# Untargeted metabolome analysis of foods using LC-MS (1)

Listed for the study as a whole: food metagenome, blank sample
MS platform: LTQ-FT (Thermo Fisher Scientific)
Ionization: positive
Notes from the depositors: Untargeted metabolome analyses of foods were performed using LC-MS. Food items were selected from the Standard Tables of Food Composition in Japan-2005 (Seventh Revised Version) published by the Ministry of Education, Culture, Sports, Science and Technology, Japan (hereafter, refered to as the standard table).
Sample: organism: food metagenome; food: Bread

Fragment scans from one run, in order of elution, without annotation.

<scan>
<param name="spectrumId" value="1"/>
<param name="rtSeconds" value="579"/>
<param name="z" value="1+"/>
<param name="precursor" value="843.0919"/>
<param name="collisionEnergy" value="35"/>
<mz>796.7250 769.9739 730.5197 729.0588 728.1151 668.8973 636.4459 471.9417</mz>
<h>100 46 20 26 7 14 8 6</h>
</scan>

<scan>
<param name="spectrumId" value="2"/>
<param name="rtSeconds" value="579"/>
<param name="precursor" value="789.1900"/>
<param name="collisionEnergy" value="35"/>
<mz>766.8867 744.3157 743.2384 742.1585 732.8849 693.3970 675.8758 674.6284 672.7595 641.0880 545.0739</mz>
<h>25 21 14 15 34 12 5 100 23 4 18</h>
</scan>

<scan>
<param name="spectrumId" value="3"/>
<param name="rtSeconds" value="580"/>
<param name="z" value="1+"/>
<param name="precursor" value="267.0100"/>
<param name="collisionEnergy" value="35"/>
<mz>243.7702 225.8204</mz>
<h>16 100</h>
</scan>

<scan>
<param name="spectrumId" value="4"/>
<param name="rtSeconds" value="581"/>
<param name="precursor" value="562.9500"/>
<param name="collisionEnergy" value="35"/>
<mz>544.5992 535.9603 534.8893 533.1215 526.1658 519.1375 516.0591 513.5495 510.0234 508.9898 508.2497 505.9818 492.0972 491.0020 490.2567 471.0654 466.8400 449.8716 448.8038 446.8909 426.8837 412.0048</mz>
<h>8 6 15 10 11 14 6 7 8 28 15 9 14 100 10 10 6 5 25 12 6 6</h>
</scan>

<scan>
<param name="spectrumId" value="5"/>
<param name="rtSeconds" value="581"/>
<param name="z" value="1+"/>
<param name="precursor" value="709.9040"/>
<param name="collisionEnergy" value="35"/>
<mz>686.8796 680.7773 677.3214 663.9089 663.1569 612.8176 596.9344 596.1231 593.1786 552.1305 466.7639</mz>
<h>14 7 31 9 43 24 44 100 18 12 7</h>
</scan>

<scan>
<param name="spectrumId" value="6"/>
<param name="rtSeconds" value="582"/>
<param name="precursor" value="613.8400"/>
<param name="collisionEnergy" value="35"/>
<mz>585.6507 585.0449 584.2953 583.5428 567.9098 566.9101 566.2725</mz>
<h>12 17 23 5 94 100 8</h>
</scan>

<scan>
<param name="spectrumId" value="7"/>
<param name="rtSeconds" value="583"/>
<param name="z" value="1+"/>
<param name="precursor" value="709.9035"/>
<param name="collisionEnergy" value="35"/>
<mz>694.8275 684.3145 677.6403 666.8576 666.0084 653.1406 642.1630 640.9399 639.9458 621.0222 616.5477 599.0243 598.0471 585.6753 525.1478 330.9161 299.3500 244.1938</mz>
<h>100 16 18 89 10 10 3 15 23 36 8 37 7 6 12 8 8 5</h>
</scan>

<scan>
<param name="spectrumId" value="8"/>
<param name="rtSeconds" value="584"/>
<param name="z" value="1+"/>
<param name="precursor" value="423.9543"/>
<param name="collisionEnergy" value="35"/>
<mz>402.4397 385.0375 384.3875 353.9233 330.7745 329.8469 329.1074 313.0026 311.9731 310.9779 309.8127 198.8884</mz>
<h>33 100 27 7 10 6 4 81 11 11 4 3</h>
</scan>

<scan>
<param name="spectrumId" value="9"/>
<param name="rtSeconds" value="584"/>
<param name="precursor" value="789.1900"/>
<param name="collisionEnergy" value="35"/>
<mz>774.8619 771.5494 761.9388 760.8558 724.8151 700.8257 675.7482 674.9250 674.0466 672.9042 671.5450 665.9904 660.0216 655.9485 654.6700 645.8102 605.0708 573.2195 558.9434 541.8621 528.5723</mz>
<h>5 11 3 32 7 9 6 100 44 44 8 10 10 30 10 14 3 7 6 10 16</h>
</scan>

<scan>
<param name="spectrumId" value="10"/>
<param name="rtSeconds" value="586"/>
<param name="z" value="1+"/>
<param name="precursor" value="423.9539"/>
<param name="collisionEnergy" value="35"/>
<mz>416.3896 407.4339 384.9152 384.0746 379.9156 353.7180 330.7576 330.0205 313.0639 311.9790 310.9965 310.2367</mz>
<h>4 3 100 13 3 11 5 11 57 12 11 7</h>
</scan>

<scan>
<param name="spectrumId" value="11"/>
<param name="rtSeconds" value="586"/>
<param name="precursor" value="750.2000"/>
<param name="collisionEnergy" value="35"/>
<mz>732.0333 722.8801 721.9882 704.9841 679.0930 661.1064 654.4880 653.8456 644.8990 640.8636 636.8308 635.8887 584.2689 578.0668 255.9457</mz>
<h>8 4 31 5 19 15 15 23 5 13 100 35 7 16 3</h>
</scan>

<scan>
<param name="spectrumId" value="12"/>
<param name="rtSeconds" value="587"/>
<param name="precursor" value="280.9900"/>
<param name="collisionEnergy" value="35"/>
<mz>278.2512 275.2983 269.0184 265.2421 263.1293 259.8825 257.9303 256.0215 253.1759 250.9285 248.8951 245.3064 239.8693 238.0740 237.0388 236.1786 235.1472 216.9636 208.9021 183.1127 119.0835</mz>
<h>45 12 76 3 10 100 6 8 13 22 14 24 56 11 9 3 14 7 4 7 5</h>
</scan>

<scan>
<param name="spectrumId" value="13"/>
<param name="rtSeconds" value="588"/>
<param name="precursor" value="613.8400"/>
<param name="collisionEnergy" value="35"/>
<mz>585.8948 585.1003 584.0941 567.8626 566.9048</mz>
<h>8 21 25 100 73</h>
</scan>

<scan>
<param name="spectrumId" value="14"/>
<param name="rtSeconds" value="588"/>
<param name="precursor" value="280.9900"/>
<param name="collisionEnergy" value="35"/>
<mz>278.2576 271.8603 267.0173 264.9106 263.0862 261.1301 259.8559 257.9431 253.1535 252.0304 250.8834 244.8779 240.1073 239.1880 238.1804 236.9554 235.0648 224.9793 209.1223 191.0971 182.9310 94.8907</mz>
<h>8 9 13 44 18 17 100 8 44 4 7 11 4 10 8 15 27 6 8 4 23 5</h>
</scan>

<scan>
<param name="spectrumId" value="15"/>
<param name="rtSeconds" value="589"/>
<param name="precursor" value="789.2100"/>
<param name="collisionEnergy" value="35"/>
<mz>760.5257 742.7783 718.0406 676.4735 675.8527 674.8406 674.0679 672.9441 671.6387 561.2292 560.0680 458.8482 425.1786</mz>
<h>11 15 9 9 12 69 11 100 5 3 5 5 4</h>
</scan>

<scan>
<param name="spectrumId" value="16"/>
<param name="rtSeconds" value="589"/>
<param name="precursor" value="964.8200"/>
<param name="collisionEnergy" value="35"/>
<mz>924.3434 918.4200 851.1342 843.0692 726.9400 569.0471</mz>
<h>42 4 17 100 15 13</h>
</scan>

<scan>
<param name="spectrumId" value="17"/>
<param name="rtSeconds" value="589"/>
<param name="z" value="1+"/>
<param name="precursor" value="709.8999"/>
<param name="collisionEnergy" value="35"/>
<mz>697.5168 693.9189 683.6819 671.0921 668.7123 666.2249 665.0364 658.9725 640.9337 637.6686 616.1808 614.6812 612.2373 598.1779 596.8329 596.1426 594.8817 589.8426 583.2836 581.9462 357.7100 330.1174</mz>
<h>27 11 65 25 14 47 7 10 13 15 29 13 10 100 62 37 31 56 9 16 21 32</h>
</scan>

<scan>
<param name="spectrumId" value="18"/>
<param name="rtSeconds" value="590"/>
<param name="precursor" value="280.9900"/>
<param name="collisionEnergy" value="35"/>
<mz>271.8108 265.1899 263.1133 260.8438 260.0935 251.2305 239.8175 237.0577 236.1619 235.2314 225.0669 209.1190 193.1572</mz>
<h>9 15 4 13 78 3 100 13 6 17 8 3 5</h>
</scan>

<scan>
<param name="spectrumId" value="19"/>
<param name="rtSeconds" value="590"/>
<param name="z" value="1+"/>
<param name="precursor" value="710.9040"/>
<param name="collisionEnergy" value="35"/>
<mz>702.0699 692.9039 689.5943 684.9107 683.9151 682.3995 664.9545 638.9769 637.0353 612.7996 596.9702 596.2638 595.0027 581.2349 511.8600 483.3030 382.8236 328.8214</mz>
<h>20 26 28 41 31 78 97 48 23 34 68 90 49 27 51 100 53 15</h>
</scan>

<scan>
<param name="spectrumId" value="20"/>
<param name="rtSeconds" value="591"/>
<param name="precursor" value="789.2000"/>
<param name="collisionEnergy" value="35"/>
<mz>772.2496 771.3832 770.3818 761.8663 760.8204 719.9063 717.1553 716.1642 693.2414 676.0432 675.0413 674.2654 672.9491 657.6613 643.0159 641.2937 602.9819 586.4865 568.5648 560.9398</mz>
<h>17 12 18 68 16 12 6 15 23 57 96 69 100 9 14 26 6 4 7 9</h>
</scan>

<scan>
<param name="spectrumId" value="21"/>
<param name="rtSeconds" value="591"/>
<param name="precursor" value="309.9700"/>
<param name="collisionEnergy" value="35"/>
<mz>304.1870 292.2087 291.3189 269.0550 268.2738 267.0851 265.9627 263.2122</mz>
<h>4 3 6 100 12 4 9 4</h>
</scan>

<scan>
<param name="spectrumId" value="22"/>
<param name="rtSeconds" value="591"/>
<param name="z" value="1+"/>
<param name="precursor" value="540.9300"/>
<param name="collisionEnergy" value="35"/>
<mz>522.9764 512.8900 512.0746 495.0692 493.9000 468.9422 428.0256 426.9011</mz>
<h>4 8 4 29 5 8 3 100</h>
</scan>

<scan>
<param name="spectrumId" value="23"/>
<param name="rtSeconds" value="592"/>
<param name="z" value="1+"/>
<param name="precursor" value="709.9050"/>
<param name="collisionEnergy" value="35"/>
<mz>683.9162 669.1162 666.1481 664.9059 663.8909 655.0720 639.1687 638.4152 632.3709 630.2288 608.2195 599.0195 598.2870 596.7985 584.2097 567.7068 542.9528</mz>
<h>33 39 46 46 48 21 22 15 24 100 27 16 54 51 43 17 21</h>
</scan>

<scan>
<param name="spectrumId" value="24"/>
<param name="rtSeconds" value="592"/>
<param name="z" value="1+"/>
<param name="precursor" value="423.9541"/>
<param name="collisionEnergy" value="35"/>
<mz>407.3769 401.7777 400.8020 397.2691 383.9666 382.8833 379.0902 370.9145 353.0357 328.8703 311.0856 309.0369</mz>
<h>4 10 9 7 100 6 5 10 31 11 27 5</h>
</scan>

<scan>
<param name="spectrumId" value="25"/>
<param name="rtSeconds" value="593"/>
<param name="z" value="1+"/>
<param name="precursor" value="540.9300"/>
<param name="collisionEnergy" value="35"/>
<mz>517.4263 512.9648 500.0431 499.3248 495.0488 443.8800 426.9198 425.0148</mz>
<h>3 5 3 5 39 4 100 5</h>
</scan>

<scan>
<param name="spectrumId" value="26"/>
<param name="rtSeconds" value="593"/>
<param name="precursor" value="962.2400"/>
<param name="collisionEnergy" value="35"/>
<mz>850.5292 658.8729</mz>
<h>52 100</h>
</scan>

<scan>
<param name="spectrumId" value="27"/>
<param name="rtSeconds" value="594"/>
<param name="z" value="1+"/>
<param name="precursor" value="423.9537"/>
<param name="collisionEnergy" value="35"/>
<mz>383.8983</mz>
<h>100</h>
</scan>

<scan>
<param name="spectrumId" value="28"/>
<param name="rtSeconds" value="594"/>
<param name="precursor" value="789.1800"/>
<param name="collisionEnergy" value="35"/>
<mz>732.8835 724.7955 716.3473 674.6337 673.5563 659.1516 656.6653 502.6918</mz>
<h>100 44 31 88 27 19 14 17</h>
</scan>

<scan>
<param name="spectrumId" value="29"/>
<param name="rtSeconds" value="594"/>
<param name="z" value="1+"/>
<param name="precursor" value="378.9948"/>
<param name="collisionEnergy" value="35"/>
<mz>370.8773 369.8305 368.9406 361.3521 360.4455 350.8707 349.9467 342.9814 341.9570 335.7869 335.0379 324.8235 323.8454 322.9406 309.1317 306.0088 304.9824 290.1642 289.2462 283.0050 263.0872 202.9108</mz>
<h>16 9 14 36 13 26 15 32 7 38 31 7 22 31 7 14 100 19 11 10 9 9</h>
</scan>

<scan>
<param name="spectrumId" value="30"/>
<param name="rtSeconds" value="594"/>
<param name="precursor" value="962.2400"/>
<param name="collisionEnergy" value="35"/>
<mz>952.9665 844.3569 475.9911</mz>
<h>33 100 22</h>
</scan>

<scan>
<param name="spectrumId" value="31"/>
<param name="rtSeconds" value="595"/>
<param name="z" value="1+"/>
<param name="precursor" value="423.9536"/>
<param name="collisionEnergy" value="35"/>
<mz>400.1495 383.9336 370.8520 353.0508 328.8103 311.1083</mz>
<h>3 100 6 8 3 6</h>
</scan>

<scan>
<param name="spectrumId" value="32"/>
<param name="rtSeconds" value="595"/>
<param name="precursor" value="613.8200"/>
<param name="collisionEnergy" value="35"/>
<mz>596.2882 585.1877 584.1675 583.5092 567.9645 566.8520</mz>
<h>5 29 21 4 87 100</h>
</scan>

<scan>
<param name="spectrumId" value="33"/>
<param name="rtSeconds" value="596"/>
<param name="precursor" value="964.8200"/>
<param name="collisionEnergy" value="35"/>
<mz>923.7712 899.2397 848.5298 802.0294 775.3918 691.2050 681.5428 500.5756 353.3495</mz>
<h>66 56 34 100 30 93 81 12 89</h>
</scan>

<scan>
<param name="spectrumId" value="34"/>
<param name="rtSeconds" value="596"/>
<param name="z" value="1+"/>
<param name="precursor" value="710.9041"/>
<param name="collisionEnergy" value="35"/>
<mz>686.7496 666.8865 664.9363 658.0815 636.8898 630.0945 607.7295 596.0359 527.1494 507.9579 407.1474 279.2532 215.7962</mz>
<h>74 25 53 12 41 100 7 10 30 18 14 6 7</h>
</scan>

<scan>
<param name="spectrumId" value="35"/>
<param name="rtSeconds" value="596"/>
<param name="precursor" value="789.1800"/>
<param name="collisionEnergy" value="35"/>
<mz>715.0160 674.8452 655.6224</mz>
<h>51 100 21</h>
</scan>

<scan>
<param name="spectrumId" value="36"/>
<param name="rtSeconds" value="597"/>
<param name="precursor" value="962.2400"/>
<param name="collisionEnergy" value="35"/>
<mz>944.8023 943.1831 940.7131 938.5864 931.0466 908.3500 901.8167 849.0290 687.4399 597.5778 554.4501 380.8805</mz>
<h>26 36 32 99 100 11 25 35 8 42 81 7</h>
</scan>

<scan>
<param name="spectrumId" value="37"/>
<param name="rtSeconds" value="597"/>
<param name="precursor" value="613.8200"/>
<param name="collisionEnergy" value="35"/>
<mz>596.6198 591.1172 585.7570 585.1128 583.9759 582.4078 578.3166 570.1862 567.9031 566.8870 510.7568 267.0074</mz>
<h>11 32 6 27 30 26 33 13 62 100 8 7</h>
</scan>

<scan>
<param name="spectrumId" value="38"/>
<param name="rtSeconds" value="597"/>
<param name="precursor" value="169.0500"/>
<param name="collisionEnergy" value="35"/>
<mz>148.2919 145.7809 127.8619</mz>
<h>5 7 100</h>
</scan>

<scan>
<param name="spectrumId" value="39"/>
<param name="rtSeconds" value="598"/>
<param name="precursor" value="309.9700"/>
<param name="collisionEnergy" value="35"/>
<mz>292.1464 289.0675 286.7467 268.8721 263.1004</mz>
<h>4 10 12 100 3</h>
</scan>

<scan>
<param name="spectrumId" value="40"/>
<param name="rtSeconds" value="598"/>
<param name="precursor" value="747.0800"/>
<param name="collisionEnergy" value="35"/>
<mz>730.9527 718.7766 709.5677 708.2139 706.4601 704.1580 700.8866 670.6376 665.6015 620.7082 590.2417 584.6761 581.4020 493.2059 436.7339 426.2463 420.1313 326.0799 312.8815 299.2245 256.2460</mz>
<h>34 23 3 4 100 9 15 26 36 22 16 35 4 3 5 8 6 4 4 7 7</h>
</scan>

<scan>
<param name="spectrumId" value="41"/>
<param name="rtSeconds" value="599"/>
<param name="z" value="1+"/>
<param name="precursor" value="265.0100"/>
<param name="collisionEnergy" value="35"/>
<mz>241.7163 223.8576</mz>
<h>16 100</h>
</scan>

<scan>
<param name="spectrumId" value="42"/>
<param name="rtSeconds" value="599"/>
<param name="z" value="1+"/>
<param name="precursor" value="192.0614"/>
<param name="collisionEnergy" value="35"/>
<mz>179.9988 177.1347 172.1345 171.1057 163.9566 156.0448 145.8315</mz>
<h>100 59 49 50 98 46 21</h>
</scan>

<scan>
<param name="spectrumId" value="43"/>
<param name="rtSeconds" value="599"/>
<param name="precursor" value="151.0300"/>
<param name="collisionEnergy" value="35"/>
<mz>130.3961 127.7282 109.8654</mz>
<h>7 9 100</h>
</scan>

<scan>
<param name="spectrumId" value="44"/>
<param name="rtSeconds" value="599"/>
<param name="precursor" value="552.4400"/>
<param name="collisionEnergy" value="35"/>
<mz>534.3385 531.6003 530.9417 529.6411 528.6634 524.5440 522.7708 520.1921 511.2949 507.0317 506.2811 499.0880 493.9402 478.7844 456.0630 450.2296 439.1433 438.2609 436.8796 386.1887 232.1040 141.8753</mz>
<h>42 34 49 50 21 11 100 11 21 20 19 33 14 25 15 13 20 71 23 14 35 31</h>
</scan>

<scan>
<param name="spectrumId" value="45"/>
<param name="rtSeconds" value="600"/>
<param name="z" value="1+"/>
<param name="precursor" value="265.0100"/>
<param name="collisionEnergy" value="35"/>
<mz>241.7989 223.8590</mz>
<h>17 100</h>
</scan>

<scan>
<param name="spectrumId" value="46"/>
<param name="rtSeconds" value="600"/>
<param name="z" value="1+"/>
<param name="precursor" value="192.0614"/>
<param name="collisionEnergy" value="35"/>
<mz>173.8385 170.8706 163.9764 156.1393 150.9850 100.0514 84.0803</mz>
<h>4 18 32 15 100 4 11</h>
</scan>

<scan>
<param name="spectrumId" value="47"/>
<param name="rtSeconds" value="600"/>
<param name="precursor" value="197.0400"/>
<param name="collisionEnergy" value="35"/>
<mz>187.8062 180.2233 178.9943 169.1303 161.1555 155.9408 152.9951 150.8617 141.0360</mz>
<h>10 3 16 21 6 6 18 100 8</h>
</scan>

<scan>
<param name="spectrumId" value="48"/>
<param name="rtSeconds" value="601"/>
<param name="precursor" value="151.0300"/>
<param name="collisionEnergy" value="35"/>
<mz>127.8582 109.8514</mz>
<h>8 100</h>
</scan>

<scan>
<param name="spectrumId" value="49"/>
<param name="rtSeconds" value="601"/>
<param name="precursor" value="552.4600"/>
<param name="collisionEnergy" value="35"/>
<mz>529.1179 524.9529 524.0369 497.3622 456.4221 439.3916 192.9460</mz>
<h>65 27 48 57 46 100 39</h>
</scan>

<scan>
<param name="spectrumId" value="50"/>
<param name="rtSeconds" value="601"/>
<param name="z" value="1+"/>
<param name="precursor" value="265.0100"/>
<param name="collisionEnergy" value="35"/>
<mz>241.7740 223.9791</mz>
<h>14 100</h>
</scan>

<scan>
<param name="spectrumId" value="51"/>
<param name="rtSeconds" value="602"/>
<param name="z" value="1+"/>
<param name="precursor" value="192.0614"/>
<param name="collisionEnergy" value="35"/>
<mz>173.9646 164.0087 156.0822 150.9320</mz>
<h>13 38 42 100</h>
</scan>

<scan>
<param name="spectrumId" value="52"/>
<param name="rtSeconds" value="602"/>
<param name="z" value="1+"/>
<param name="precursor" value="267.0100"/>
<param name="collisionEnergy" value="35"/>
<mz>243.6682 225.9340</mz>
<h>14 100</h>
</scan>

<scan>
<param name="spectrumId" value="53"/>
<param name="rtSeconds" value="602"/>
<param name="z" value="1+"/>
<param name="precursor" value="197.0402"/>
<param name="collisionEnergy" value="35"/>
<mz>187.9759 184.8684 180.1261 179.1881 176.2072 169.1047 156.1073 154.0294 153.0007 150.9690 140.0515 134.9436 125.0970 105.0544</mz>
<h>26 17 24 19 18 44 19 17 13 100 8 7 7 4</h>
</scan>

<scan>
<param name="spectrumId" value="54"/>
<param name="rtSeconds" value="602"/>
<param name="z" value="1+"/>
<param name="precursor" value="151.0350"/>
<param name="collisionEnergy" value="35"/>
<mz>130.3242 127.7970 109.8605</mz>
<h>5 7 100</h>
</scan>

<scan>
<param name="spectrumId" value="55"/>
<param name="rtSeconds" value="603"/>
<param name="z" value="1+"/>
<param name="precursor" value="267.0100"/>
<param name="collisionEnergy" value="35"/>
<mz>243.7133 225.9145</mz>
<h>14 100</h>
</scan>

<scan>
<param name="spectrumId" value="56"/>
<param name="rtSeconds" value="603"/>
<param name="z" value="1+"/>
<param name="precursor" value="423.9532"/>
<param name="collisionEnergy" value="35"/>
<mz>400.4461 382.9832</mz>
<h>12 100</h>
</scan>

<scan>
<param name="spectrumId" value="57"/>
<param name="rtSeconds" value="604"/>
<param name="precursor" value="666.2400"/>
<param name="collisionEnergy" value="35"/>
<mz>653.2405 648.4172 627.9802 625.0350 584.5646 580.3220 579.3857 569.7300 552.6730 544.0922 504.4451 486.2096 468.3110 450.1676 427.1642 342.1990 337.3479 324.1133 306.2165 289.0568 255.1577</mz>
<h>6 12 3 37 29 10 5 5 10 14 4 100 15 4 5 18 3 16 8 6 4</h>
</scan>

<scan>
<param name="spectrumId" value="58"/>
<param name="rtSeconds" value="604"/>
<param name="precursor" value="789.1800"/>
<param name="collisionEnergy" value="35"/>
<mz>777.8663 770.9580 769.9777 724.1136 558.2271</mz>
<h>49 7 32 100 35</h>
</scan>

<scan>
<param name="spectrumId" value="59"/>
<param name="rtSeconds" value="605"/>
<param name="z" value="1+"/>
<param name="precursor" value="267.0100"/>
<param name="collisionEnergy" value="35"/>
<mz>243.8643 225.9875 225.3777</mz>
<h>16 100 18</h>
</scan>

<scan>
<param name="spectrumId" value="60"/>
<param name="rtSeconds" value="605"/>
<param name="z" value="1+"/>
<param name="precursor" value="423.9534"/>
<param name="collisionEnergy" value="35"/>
<mz>400.4488 382.9837 368.3563</mz>
<h>17 100 5</h>
</scan>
